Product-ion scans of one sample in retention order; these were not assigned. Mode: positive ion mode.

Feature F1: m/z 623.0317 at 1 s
125.992 36
269.937 39
287.948 72
289.945 72
290.930 51
291.941 48
309.951 34
311.946 38
329.960 40
331.953 120
333.949 43
349.965 38
351.958 84
352.944 36
353.952 46
354.940 39
373.969 38
391.978 35
393.970 265
395.965 53
413.974 172
414.968 33
415.972 156
416.966 34
455.986 205
457.976 62
475.993 236
477.987 372
478.983 47
540.006 999
541.007 132
558.017 326
559.018 49
623.031 907

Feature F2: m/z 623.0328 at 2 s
245.936 33
269.936 42
287.945 47
289.939 68
290.927 32
291.939 44
311.943 41
329.954 48
331.954 145
333.948 45
351.958 106
352.944 33
353.959 51
373.965 36
391.979 37
393.970 223
395.967 39
413.976 174
415.972 126
455.987 166
457.984 54
475.990 206
477.989 342
478.988 48
540.006 972
541.008 111
558.016 338
559.019 46
623.033 999

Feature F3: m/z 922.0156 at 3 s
262.897 17
301.113 33
301.145 78
526.822 16
790.010 21
922.013 999

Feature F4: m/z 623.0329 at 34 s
125.991 31
204.974 41
245.938 35
248.974 30
269.936 36
287.945 49
289.940 75
290.929 42
291.940 44
309.952 32
329.957 50
331.952 99
351.957 110
352.943 34
353.949 43
373.963 46
393.969 260
395.963 38
413.974 138
414.957 33
415.972 139
416.966 37
455.988 200
457.980 78
475.996 244
477.991 423
478.990 49
539.901 55
540.007 999
541.011 108
558.017 348
559.011 41
623.032 893

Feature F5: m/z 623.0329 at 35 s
125.991 40
204.973 35
245.936 46
269.937 47
274.935 36
287.950 47
288.929 39
289.943 74
290.927 43
291.939 41
311.945 39
329.958 49
331.952 151
333.957 33
349.966 34
351.958 107
352.944 34
353.953 43
373.954 38
391.972 44
393.967 194
395.968 33
413.967 140
415.974 144
416.953 33
455.987 218
457.988 56
475.992 261
477.988 395
478.982 57
494.007 39
540.006 999
541.006 144
558.017 308
559.022 35
623.032 949

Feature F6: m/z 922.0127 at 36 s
245.076 34
265.057 26
382.052 25
412.007 26
431.879 25
462.069 25
677.972 27
760.865 24
789.970 38
922.016 999

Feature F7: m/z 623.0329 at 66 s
125.990 41
204.973 33
245.938 35
269.937 48
274.931 36
289.940 94
290.929 44
291.938 63
331.952 136
333.949 40
351.962 94
353.949 48
373.965 46
393.971 232
395.967 45
413.975 166
415.972 161
455.988 219
457.984 68
475.992 255
476.987 35
477.989 403
478.989 45
540.005 953
541.007 112
558.019 347
559.025 40
623.032 999

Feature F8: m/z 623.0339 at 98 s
125.990 39
269.939 53
287.947 53
289.942 87
290.924 57
291.938 37
329.957 39
331.954 136
333.946 41
349.962 43
351.960 86
352.949 46
353.950 48
373.962 50
391.974 32
393.969 225
395.963 42
413.978 160
415.972 140
416.958 36
455.987 203
457.978 64
475.993 246
476.998 33
477.987 382
478.987 61
540.007 999
541.010 121
558.017 340
559.019 44
623.032 971

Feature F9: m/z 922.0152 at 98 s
224.019 20
301.137 26
304.042 19
639.148 18
677.904 23
677.974 27
678.988 26
789.955 29
919.958 18
922.014 999

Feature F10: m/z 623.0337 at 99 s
204.972 38
269.932 47
287.945 44
289.944 86
290.925 50
291.936 47
309.946 35
311.941 37
329.961 36
331.952 111
333.949 47
349.962 42
351.960 86
352.944 45
353.953 63
373.963 59
391.969 40
393.971 225
395.967 40
411.984 40
413.974 147
414.956 38
415.968 161
416.953 39
455.984 237
457.986 63
475.994 272
476.998 40
477.987 357
478.990 58
494.002 33
540.005 999
541.007 132
558.017 350
559.020 46
623.030 961

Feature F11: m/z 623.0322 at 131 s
245.939 35
248.979 34
269.937 54
274.929 44
287.941 37
289.942 74
290.928 54
291.934 55
292.923 34
311.948 36
329.960 42
331.952 149
333.953 41
349.962 33
351.961 103
353.953 47
354.943 33
373.965 62
391.974 36
393.968 237
395.964 45
411.979 42
413.975 196
415.972 155
416.962 43
455.986 234
457.979 68
475.994 283
476.994 35
477.989 434
478.988 67
540.004 999
541.007 112
558.016 362
559.014 49
623.031 951

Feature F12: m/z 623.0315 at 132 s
125.991 38
204.974 35
269.936 47
274.933 35
287.951 45
289.943 89
290.931 48
291.941 36
292.916 35
309.952 40
329.955 41
331.954 110
333.947 38
349.966 35
351.961 99
352.946 42
353.959 46
354.942 35
373.965 47
391.978 36
393.967 220
395.966 55
413.977 132
415.969 162
455.986 202
457.978 74
475.993 194
476.994 36
477.990 439
478.975 52
539.876 33
540.005 999
541.008 123
558.019 334
559.016 37
623.032 920

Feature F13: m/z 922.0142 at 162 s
96.049 20
226.026 20
244.098 21
301.070 293
302.061 31
322.943 18
427.118 18
565.978 18
604.214 21
789.978 25
922.021 999

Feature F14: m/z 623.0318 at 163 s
125.991 42
245.937 40
269.935 43
287.946 52
289.942 70
290.928 51
291.939 35
331.953 113
333.943 38
351.959 101
353.955 67
373.964 52
393.968 229
395.967 41
413.978 151
415.973 151
455.987 195
457.986 80
475.993 201
477.990 404
478.989 40
494.004 35
540.006 999
541.009 123
558.016 365
559.013 58
623.033 953

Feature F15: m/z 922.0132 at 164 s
165.960 17
191.905 18
269.081 18
301.074 101
302.064 17
305.138 18
405.105 18
539.027 19
643.982 22
677.962 19
700.133 20
715.413 24
789.984 29
922.017 999

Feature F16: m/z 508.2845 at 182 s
136.077 68
142.125 64
152.078 75
164.107 322
180.106 63
194.118 97
196.131 197
198.106 123
212.122 89
214.136 65
215.139 65
216.125 97
230.139 999
233.141 91
248.152 96
263.173 95
265.155 469
293.148 110
295.167 128
305.148 74
310.216 59
311.105 63
311.166 198
311.197 76
313.153 131
323.174 60
329.113 62
340.255 64
341.167 58
359.181 71
406.230 61
424.236 186
436.193 71
454.238 102
454.265 131
472.267 85

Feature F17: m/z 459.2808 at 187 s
110.075 94
124.091 64
126.068 60
130.028 63
136.064 72
144.066 77
144.083 92
149.061 68
159.067 83
170.090 86
180.073 68
187.109 61
195.003 58
195.098 93
198.088 99
242.164 101
248.973 61
265.087 89
274.083 59
299.121 96
307.148 70
320.173 70
322.247 104
323.256 63
338.243 173
340.240 163
340.263 139
377.108 84
386.181 63
390.214 84
402.268 109
413.095 73
423.240 95
441.260 187
457.273 114
459.282 999

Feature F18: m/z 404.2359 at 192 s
98.060 54
98.092 52
100.035 48
102.012 61
120.079 65
121.087 53
130.085 61
132.089 79
139.053 50
144.103 999
145.104 124
155.081 52
176.094 56
181.101 51
185.113 105
200.127 107
215.077 104
228.114 92
233.147 70
237.072 50
243.118 68
244.155 67
247.110 58
255.126 50
256.085 65
268.121 65
273.048 50
273.133 50
288.087 65
289.098 56
300.941 51
313.074 74
335.223 52
339.212 56
343.176 55
351.202 54

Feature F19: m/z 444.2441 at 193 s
99.047 71
111.076 49
112.088 48
120.070 89
121.057 49
143.052 50
144.091 51
150.076 51
154.104 55
156.082 58
158.065 53
158.089 58
158.109 49
169.066 53
173.125 74
184.065 61
187.153 56
192.092 52
197.132 92
203.040 51
215.138 48
225.138 51
226.154 58
228.071 55
242.039 58
245.133 62
252.131 49
255.060 57
261.087 50
273.061 92
284.111 49
285.207 68
295.124 63
305.196 48
442.239 92
444.247 999

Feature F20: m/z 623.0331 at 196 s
125.990 49
269.937 44
274.932 44
287.948 35
289.941 58
290.927 45
291.937 50
311.950 40
329.955 52
331.957 136
333.946 31
349.958 35
351.959 88
353.947 40
373.967 52
393.969 241
395.960 39
411.980 37
413.975 159
415.972 131
455.988 201
457.987 57
475.995 203
476.999 33
477.990 407
478.986 40
539.889 39
540.006 999
541.009 119
558.017 331
559.009 45
623.033 951

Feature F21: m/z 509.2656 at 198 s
110.055 35
111.076 46
114.067 62
120.078 86
121.082 37
125.107 36
139.092 46
156.073 45
166.084 46
168.085 36
171.104 42
183.108 50
186.114 43
188.060 35
219.146 62
222.086 40
232.115 38
239.077 36
257.121 38
277.326 36
322.250 35
328.087 36
340.262 999
341.273 304
357.084 40
366.243 55
384.256 101
385.249 45
399.716 40
433.108 41
451.192 36
457.870 36
473.241 39
476.233 46
491.231 50
509.270 421

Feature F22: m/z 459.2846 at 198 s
110.073 44
112.090 62
120.085 55
124.083 48
136.079 147
151.118 84
156.087 44
180.017 59
187.156 46
198.051 50
214.125 45
217.063 55
229.120 62
244.172 64
249.162 44
280.021 44
315.138 51
322.249 81
325.258 49
338.237 87
340.252 274
341.245 58
341.272 72
358.062 49
358.242 47
369.149 63
379.237 43
383.275 49
384.255 122
389.101 47
393.178 60
402.267 57
424.279 56
441.267 170
442.268 91
459.287 999

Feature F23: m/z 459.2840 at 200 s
137.065 45
152.031 36
153.012 40
162.064 49
167.094 35
172.104 34
185.093 47
186.103 50
187.109 40
191.142 47
207.118 38
221.155 35
226.185 36
251.140 37
264.066 41
265.117 77
273.100 36
284.171 40
295.111 47
322.243 72
339.236 40
340.229 127
340.261 311
342.061 35
348.235 36
349.217 35
355.096 42
359.235 75
369.138 39
384.260 131
387.149 67
402.252 40
441.269 172
442.274 44
442.307 35
459.286 999

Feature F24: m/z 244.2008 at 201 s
95.084 81
97.073 106
114.030 51
120.076 93
124.084 69
125.094 53
130.099 53
130.122 142
138.131 72
139.113 148
145.051 75
153.141 90
169.130 470
170.130 57
170.157 56
171.120 71
171.144 50
177.129 65
194.138 94
194.165 410
195.139 83
212.174 999
213.174 155
215.061 71

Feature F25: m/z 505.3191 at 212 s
126.055 548
133.106 478
136.084 469
144.104 409
150.064 437
163.088 999
166.084 883
170.097 367
173.101 376
179.050 353
182.059 409
193.084 381
201.121 358
209.086 362
212.080 358
224.114 414
226.924 376
244.167 348
252.067 571
253.160 372
257.100 409
279.113 404
279.175 390
335.237 534
343.149 372
378.243 599
387.176 367
404.894 376
415.279 358
415.309 409
428.277 381
453.265 706
468.278 869
487.304 645
503.281 506
503.320 827

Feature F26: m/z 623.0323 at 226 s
125.992 35
269.936 47
287.947 43
289.945 55
290.923 57
291.939 44
309.951 38
311.947 34
329.959 40
331.952 104
333.946 49
351.963 96
353.958 43
373.956 36
393.970 204
395.959 32
411.983 47
413.975 125
415.973 109
455.985 170
457.980 51
475.996 190
477.990 373
478.979 66
540.006 999
541.009 106
558.015 311
559.016 38
623.033 919

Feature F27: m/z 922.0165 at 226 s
184.026 25
231.105 26
241.068 24
294.126 25
302.111 26
335.180 26
346.175 25
353.258 31
526.296 44
565.282 28
621.999 26
677.953 43
789.944 34
789.992 62
832.925 27
922.017 999

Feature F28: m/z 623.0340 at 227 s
125.991 30
204.973 41
245.937 48
269.940 32
287.943 37
289.940 63
290.926 46
291.937 36
309.952 31
331.953 139
333.950 46
349.966 39
351.959 78
353.950 43
373.969 36
391.964 39
393.968 227
395.964 45
411.974 31
413.979 144
415.971 144
455.987 203
457.986 70
475.994 232
477.990 395
478.986 44
540.006 999
541.012 127
558.018 306
559.016 37
623.033 927

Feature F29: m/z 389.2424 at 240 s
96.051 28
101.036 43
105.073 29
107.087 75
131.083 28
133.068 44
135.117 29
143.087 100
144.091 29
145.098 63
147.116 77
157.101 42
159.114 142
160.114 30
161.134 56
171.117 112
172.125 67
185.139 51
197.127 48
199.152 36
211.150 39
239.137 54
239.183 111
240.182 38
243.113 34
253.128 44
253.195 999
254.200 893
255.139 29
255.208 123
271.181 69
271.207 165
272.216 28
327.086 64
353.223 98
357.225 28

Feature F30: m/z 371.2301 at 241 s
107.082 62
109.101 52
119.085 57
131.058 38
133.100 34
135.112 34
145.104 122
146.065 60
146.110 112
147.091 38
147.120 121
159.115 113
160.123 92
161.131 37
162.973 42
164.050 40
167.000 41
173.138 41
183.113 55
185.139 89
197.134 41
200.089 40
211.151 87
226.130 38
239.143 50
239.180 65
245.050 39
251.055 37
253.193 839
254.198 999
255.204 151
271.204 121
272.199 67
285.169 36
353.219 67
369.281 35

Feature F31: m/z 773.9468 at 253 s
319.241 30
337.250 157
338.255 42
462.265 999
463.269 297
464.267 87
480.276 411
481.279 122
482.278 38
498.287 268
499.291 91
500.290 25
516.298 107
517.301 32

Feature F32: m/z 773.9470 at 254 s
319.241 28
337.251 154
338.254 42
462.266 999
463.268 280
464.266 85
480.276 426
481.281 120
482.278 37
498.287 278
499.291 88
500.289 26
516.298 101
517.301 32

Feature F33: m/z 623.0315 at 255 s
269.938 45
287.945 42
289.943 88
290.926 51
291.938 53
311.948 48
331.954 116
333.947 37
351.960 90
353.956 52
373.965 50
391.973 42
393.968 234
395.966 44
413.975 173
415.972 157
455.987 214
457.982 74
475.993 237
477.989 382
478.986 52
540.006 999
541.011 132
558.018 343
559.021 42
623.031 928

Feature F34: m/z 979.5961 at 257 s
227.139 26
319.241 39
335.236 59
336.240 24
337.249 175
338.255 35
353.246 74
354.249 20
371.249 28
410.267 79
411.263 27
428.277 86
429.280 48
446.289 309
447.292 103
448.300 21
462.265 999
463.170 23
463.271 324
464.296 394
465.305 106
466.295 23
480.277 381
481.282 94
482.273 39
498.287 166
499.293 42
516.299 73

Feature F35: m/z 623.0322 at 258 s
125.992 42
269.936 49
287.945 48
289.943 78
290.925 42
329.959 50
331.952 149
333.950 43
351.958 101
353.953 56
373.963 49
393.970 241
395.969 55
413.978 142
415.972 166
455.987 230
457.983 71
475.994 269
477.988 452
478.988 60
540.005 999
541.012 121
558.017 349
559.024 45
623.032 976

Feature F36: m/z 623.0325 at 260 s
125.990 36
204.969 37
247.928 35
248.980 34
269.937 55
274.935 33
287.947 52
289.946 61
290.925 48
291.939 53
309.951 43
311.946 39
329.954 40
331.955 134
333.948 53
349.963 34
351.957 98
352.946 40
353.954 52
373.962 36
393.971 222
395.966 53
411.981 34
413.977 173
415.971 141
416.956 38
455.987 253
457.981 84
475.994 243
477.991 397
478.989 38
540.006 999
541.012 133
558.016 333
559.017 54
623.032 877

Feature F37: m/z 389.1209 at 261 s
101.035 51
133.092 62
145.104 67
161.133 79
165.057 97
193.095 102
229.196 65
255.217 145
285.070 166
297.067 90
313.065 93
325.067 382
326.055 56
327.088 172
328.091 223
329.062 61
331.084 184
332.074 68
341.065 183
342.072 59
343.083 164
344.074 83
345.049 62
345.083 72
355.081 128
355.237 79
356.088 216
357.088 97
359.071 999
360.035 66
360.078 276
369.219 54
373.090 710
374.094 419
375.097 90
389.120 904

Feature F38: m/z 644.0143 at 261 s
129.098 39
148.004 48
181.104 40
204.064 45
216.053 41
284.162 40
303.191 43
337.207 77
381.087 98
394.262 42
462.263 179
536.244 63
554.107 46
554.248 999
555.248 217
556.203 59
556.267 43
558.255 47
572.268 187
573.270 73
644.012 130

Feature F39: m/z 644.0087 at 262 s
164.074 41
175.109 59
184.081 46
199.161 57
209.126 43
313.124 43
412.284 90
462.261 64
554.240 999
555.156 55
555.251 369
556.217 73
556.251 87
572.255 189
573.255 85

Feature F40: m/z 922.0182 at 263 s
204.082 27
226.157 24
296.989 26
301.145 38
341.918 25
462.268 161
463.272 78
464.254 32
464.290 35
480.240 32
480.291 43
481.252 32
481.287 37
498.282 80
500.209 31
501.223 31
504.246 38
538.265 44
554.176 35
554.246 43
555.261 28
560.258 87
566.951 24
570.210 28
572.231 27
789.966 28
922.013 999

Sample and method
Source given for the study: animalia
Instrument: maXis
Preparation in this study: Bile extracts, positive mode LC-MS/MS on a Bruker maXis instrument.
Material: bile
Method: positive mode LC-MS/MS, maXis
Project: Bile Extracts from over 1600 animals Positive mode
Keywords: Bile Acids, Animals, Bile Salts
Accession: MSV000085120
